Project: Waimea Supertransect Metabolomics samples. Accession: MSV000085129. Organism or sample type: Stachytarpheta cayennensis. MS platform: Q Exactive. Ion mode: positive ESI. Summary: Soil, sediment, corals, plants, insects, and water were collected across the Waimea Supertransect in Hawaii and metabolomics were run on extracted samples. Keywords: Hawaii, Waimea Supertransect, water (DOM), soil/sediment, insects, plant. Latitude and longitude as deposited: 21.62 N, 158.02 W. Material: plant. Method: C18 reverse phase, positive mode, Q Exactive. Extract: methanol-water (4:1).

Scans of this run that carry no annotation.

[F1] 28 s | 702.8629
(80.9778,2), (90.9772,56), (123.8627,3), (158.9640,67), (220.9022,3), (226.9513,100), (294.9406,3), (312.1295,3), (362.9260,13)

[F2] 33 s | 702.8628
(90.9771,60), (102.8830,2), (110.1060,2), (158.9638,66), (226.9513,100), (294.9380,2), (362.9259,17), (430.9111,3), (550.0961,3), (692.5551,2)

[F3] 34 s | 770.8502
(90.9771,54), (129.9003,4), (158.9641,63), (177.1246,4), (214.7674,4), (217.8577,4), (226.9513,100), (226.9720,6), (303.2299,4), (362.9269,17)

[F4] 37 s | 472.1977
(90.9775,4), (158.9642,6), (202.0866,6), (233.1047,15), (234.1122,100), (250.1075,10), (264.1238,4), (408.1445,24), (440.1680,13), (472.1969,33)

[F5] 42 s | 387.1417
(104.9926,18), (116.9925,12), (135.0032,7), (203.0519,8), (225.0352,5), (267.0450,72), (297.0556,4), (319.0995,21), (369.1516,5), (387.1385,100)

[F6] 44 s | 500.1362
(246.0240,6), (261.0521,100), (262.0556,88), (408.0928,15), (412.1224,6), (436.0867,21), (440.1184,27), (467.1083,6), (468.1134,92), (500.1382,88)

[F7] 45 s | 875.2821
(217.0473,7), (217.0833,8), (229.0470,19), (231.0618,5), (245.0784,27), (405.0931,6), (429.1365,100), (437.1211,21), (451.1357,24), (469.1458,42)

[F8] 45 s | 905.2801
(261.0522,18), (407.0910,2), (411.1194,2), (429.1353,11), (435.0829,4), (439.1136,4), (445.1104,100), (467.1101,29), (499.0615,1), (499.1351,44)

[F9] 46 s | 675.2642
(137.0459,11), (204.0654,21), (325.1202,9), (429.1384,9), (445.1131,5), (451.1457,8), (469.2237,10), (625.2380,6), (643.2357,7), (675.2635,100)

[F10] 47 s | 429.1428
(159.0440,38), (189.0545,29), (190.0623,20), (191.0702,100), (217.0470,9), (221.0804,19), (347.0909,8), (365.1018,16), (397.1280,19), (429.1365,64)

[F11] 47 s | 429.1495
(131.0492,6), (159.0440,39), (161.0596,6), (189.0546,30), (190.0624,21), (191.0701,100), (221.0804,20), (347.0911,8), (365.1017,17), (397.1279,18)

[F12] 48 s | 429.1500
(159.0440,37), (161.0596,8), (189.0545,33), (190.0623,27), (191.0701,100), (217.0469,12), (221.0805,28), (347.0912,7), (365.1017,20), (397.1279,22)

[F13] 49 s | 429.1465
(159.0439,36), (161.0596,8), (175.0389,7), (189.0545,31), (190.0623,25), (191.0701,100), (217.0470,18), (221.0806,29), (365.1015,20), (397.1279,23)

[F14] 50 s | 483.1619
(213.0522,20), (217.0835,40), (218.0866,29), (245.0215,31), (245.0781,100), (246.0816,93), (247.0837,85), (261.0520,39), (453.1447,61), (467.1101,20)

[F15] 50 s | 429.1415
(159.0439,19), (189.0545,17), (190.0623,15), (191.0701,54), (217.0470,14), (221.0807,16), (249.0725,5), (365.1019,11), (397.1279,13), (429.1364,100)

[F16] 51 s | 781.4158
(104.1072,8), (136.9398,6), (276.7607,5), (288.8887,15), (288.9877,7), (330.9978,19), (429.0042,5), (467.9269,6), (627.3798,6), (781.4135,100)

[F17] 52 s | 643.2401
(161.0191,7), (163.0388,42), (164.0422,18), (217.0467,5), (237.0350,12), (429.1362,100), (467.2033,12), (496.1703,6), (583.2195,40), (643.2314,54)

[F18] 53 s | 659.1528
(160.9615,2), (163.0138,3), (176.9926,9), (190.9717,2), (207.0035,3), (217.0472,8), (249.0737,3), (253.0083,53), (429.1365,100), (445.1105,54)

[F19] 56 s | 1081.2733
(94.9303,3), (176.9351,6), (178.9872,4), (192.9668,16), (206.9836,2), (215.1639,2), (222.9774,5), (268.9823,100), (445.1107,77), (1058.1860,2)

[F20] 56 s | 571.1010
(78.9562,38), (120.9664,12), (164.9354,3), (164.9561,32), (217.0468,7), (249.0744,3), (310.3593,1), (429.1364,100), (445.1107,58), (461.6735,2)

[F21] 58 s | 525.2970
(262.1438,3), (289.0543,11), (362.7972,4), (428.4283,4), (452.1422,4), (463.2298,5), (481.2395,14), (507.2091,7), (525.2999,100)

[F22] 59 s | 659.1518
(160.9614,4), (163.0133,2), (176.9924,10), (190.9720,2), (207.0033,3), (217.0473,7), (249.0738,2), (253.0083,51), (429.1364,100), (445.1104,54)

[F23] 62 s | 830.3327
(149.0596,5), (177.0546,16), (191.0704,3), (195.0652,12), (209.0808,100), (227.0920,2)

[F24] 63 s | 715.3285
(91.9642,5), (94.9302,7), (96.9286,11), (204.8908,5), (204.9100,9), (306.9365,6), (308.9382,22), (495.8463,5), (537.0355,6), (715.3283,100)

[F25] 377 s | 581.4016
(86.9501,4), (128.9712,4), (240.1176,4), (251.1255,5), (269.1357,16), (325.1629,10), (537.3775,5), (558.3791,4), (563.3897,11), (581.4025,100)

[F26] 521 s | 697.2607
(118.9782,6), (139.9578,5), (260.0626,5), (619.2299,11), (629.2724,100), (651.2559,20)

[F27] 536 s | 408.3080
(81.0191,93), (94.0268,37), (136.0737,13), (150.0891,17), (164.1049,19), (178.1204,17), (206.1519,19), (221.1744,24), (250.1775,100), (266.1725,29)

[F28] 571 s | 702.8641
(90.9772,60), (91.9198,2), (158.9640,65), (226.9513,100), (362.8885,3), (362.9256,14), (430.9153,3), (443.2176,3), (541.1088,2), (560.6796,3)

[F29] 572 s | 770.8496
(90.9771,47), (158.9640,62), (184.0740,9), (226.9513,100), (319.1057,5), (362.9261,17), (430.9132,6), (618.3276,4), (645.3636,4), (740.2812,4)

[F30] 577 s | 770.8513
(90.9772,54), (158.9640,62), (190.2269,3), (226.9513,100), (327.8810,3), (362.9261,14), (430.9106,4), (453.8816,3), (526.4941,3), (761.2415,3)

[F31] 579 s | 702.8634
(90.9771,48), (91.9525,1), (158.9641,65), (226.9514,100), (293.1749,1), (294.9389,4), (362.9252,11), (427.4647,1), (430.9117,2), (553.5054,1)

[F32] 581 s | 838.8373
(90.9772,46), (91.9453,3), (158.9640,64), (226.9514,100), (270.7059,3), (354.3385,3), (362.9265,18), (430.9146,9), (643.1108,3), (718.6813,4)

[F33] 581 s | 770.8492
(90.9772,51), (146.8638,3), (158.9640,61), (226.9512,100), (228.8679,2), (248.2167,2), (362.9258,15), (430.9115,4), (496.9859,2), (701.7875,2)

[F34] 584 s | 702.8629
(90.9771,49), (91.9520,1), (158.9640,63), (159.0178,1), (226.9514,100), (227.7734,1), (294.9411,3), (362.9260,13), (430.9120,2), (477.2100,1)

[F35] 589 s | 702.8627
(90.9772,50), (158.9641,64), (226.9514,100), (294.9391,3), (362.9260,14), (430.9121,2), (533.5020,1), (606.6821,1)

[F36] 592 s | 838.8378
(90.9771,47), (158.9642,66), (194.9349,2), (226.9514,100), (246.2973,3), (294.9415,4), (362.9258,21), (430.9147,10), (516.4728,3), (639.2534,3)

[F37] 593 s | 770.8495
(90.9771,55), (158.9640,63), (177.0487,2), (191.0137,2), (226.9513,100), (294.9399,2), (362.9280,14), (430.9139,5), (755.8633,2)

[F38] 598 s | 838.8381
(90.9772,44), (137.8918,2), (158.9640,60), (226.9515,100), (294.9406,4), (304.2769,2), (362.9251,16), (363.7525,3), (430.9144,9), (804.7539,3)

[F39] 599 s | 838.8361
(90.9772,53), (126.9652,2), (158.9641,64), (226.9514,100), (277.3489,2), (289.0418,3), (295.2520,2), (362.9263,21), (430.9152,11), (568.3714,3)

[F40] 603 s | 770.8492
(90.9771,55), (158.9639,67), (226.9513,100), (294.9403,4), (312.3337,2), (362.9244,15), (412.1467,2), (430.9142,7), (442.0875,2), (459.3362,2)

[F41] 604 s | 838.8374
(90.9771,40), (106.9146,2), (130.9244,2), (158.9640,63), (226.9513,100), (294.9396,4), (346.6535,2), (362.9260,20), (391.7016,2), (430.9124,7)

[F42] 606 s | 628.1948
(91.0577,23), (223.0635,51), (225.0428,34), (227.0223,13), (281.0510,14), (285.0091,64), (299.0619,37), (355.0694,100), (359.0269,23), (371.1008,25)

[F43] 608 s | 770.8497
(90.9771,51), (122.0794,2), (158.9641,72), (226.9513,100), (268.8069,2), (294.9386,5), (362.9266,13), (430.9155,4)

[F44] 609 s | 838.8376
(90.9771,41), (158.9640,62), (226.9513,100), (242.0735,3), (294.9370,3), (357.0001,2), (362.9265,15), (430.9146,11), (525.1647,3), (719.0656,3)

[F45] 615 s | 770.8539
(90.9771,44), (158.9640,62), (226.9513,100), (294.9390,2), (362.9259,13), (368.0286,2), (413.3964,2), (430.9125,4), (464.4223,2), (549.4283,2)

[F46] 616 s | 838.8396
(90.9771,46), (123.8915,2), (158.9639,68), (226.9284,5), (226.9513,100), (294.9387,4), (362.9264,17), (430.9142,10)

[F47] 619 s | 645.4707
(87.9777,10), (143.0815,5), (220.9522,8), (223.9526,4), (333.2033,16), (335.2190,12), (389.2282,13), (510.5670,5), (516.4943,5), (645.4705,100)

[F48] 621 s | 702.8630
(90.9771,49), (158.9640,67), (226.9513,100), (294.9388,3), (362.9262,12), (430.9135,2), (630.2240,1), (660.7148,1), (683.8704,1)

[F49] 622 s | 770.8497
(90.9771,57), (136.1442,2), (151.0740,2), (158.9639,61), (162.8898,2), (226.9513,100), (262.2647,2), (362.9262,16), (430.9153,6), (587.6813,2)

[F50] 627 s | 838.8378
(90.9773,44), (110.8969,3), (158.9641,65), (165.8182,3), (200.0515,3), (226.9515,100), (294.9395,4), (362.9262,19), (430.9145,8), (458.2069,3)

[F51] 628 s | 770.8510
(90.9771,46), (158.9641,61), (226.9514,100), (294.9388,3), (310.2680,2), (362.9258,12), (430.9135,4), (594.9680,2), (645.2192,2), (672.3794,2)

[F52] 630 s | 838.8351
(90.9771,45), (158.9640,57), (226.9515,100), (294.9378,5), (307.6961,3), (329.1607,3), (362.9264,18), (430.9121,10), (516.9798,3), (638.4000,4)

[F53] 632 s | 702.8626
(84.9933,1), (90.9772,51), (92.9984,1), (158.9641,61), (226.9514,100), (294.9387,3), (362.9262,15), (430.9170,2), (533.3781,3)

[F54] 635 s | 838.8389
(90.9771,42), (158.9641,64), (166.8310,4), (177.0939,4), (183.1039,5), (226.9513,100), (362.9261,15), (430.9128,11), (641.6804,5)

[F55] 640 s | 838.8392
(90.9773,38), (93.9604,4), (158.8642,3), (158.9643,56), (226.9513,100), (306.1460,4), (362.9264,16), (430.9148,9)

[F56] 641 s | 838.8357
(90.9771,61), (124.9169,4), (158.9641,70), (181.2352,5), (188.1060,5), (226.9512,100), (310.2765,6), (362.9256,22), (430.9135,14)

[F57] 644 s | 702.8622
(88.9394,2), (90.9771,54), (158.9640,67), (226.9514,100), (294.3605,2), (294.9384,4), (362.9258,15), (410.8073,2), (430.9170,2), (483.2596,2)

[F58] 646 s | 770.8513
(90.9771,42), (158.9640,62), (190.7924,3), (226.9513,100), (362.9258,12), (367.0416,3), (367.3087,3), (393.7469,3), (638.5458,4), (644.7584,4)

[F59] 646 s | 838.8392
(90.9770,43), (158.9639,72), (226.9514,100), (294.9398,7), (335.9347,4), (340.4147,4), (362.9260,14), (430.9129,10), (762.4964,4)

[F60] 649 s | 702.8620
(90.9771,53), (158.9640,65), (165.9994,1), (226.9512,100), (294.9397,4), (362.9262,11), (430.9155,3)
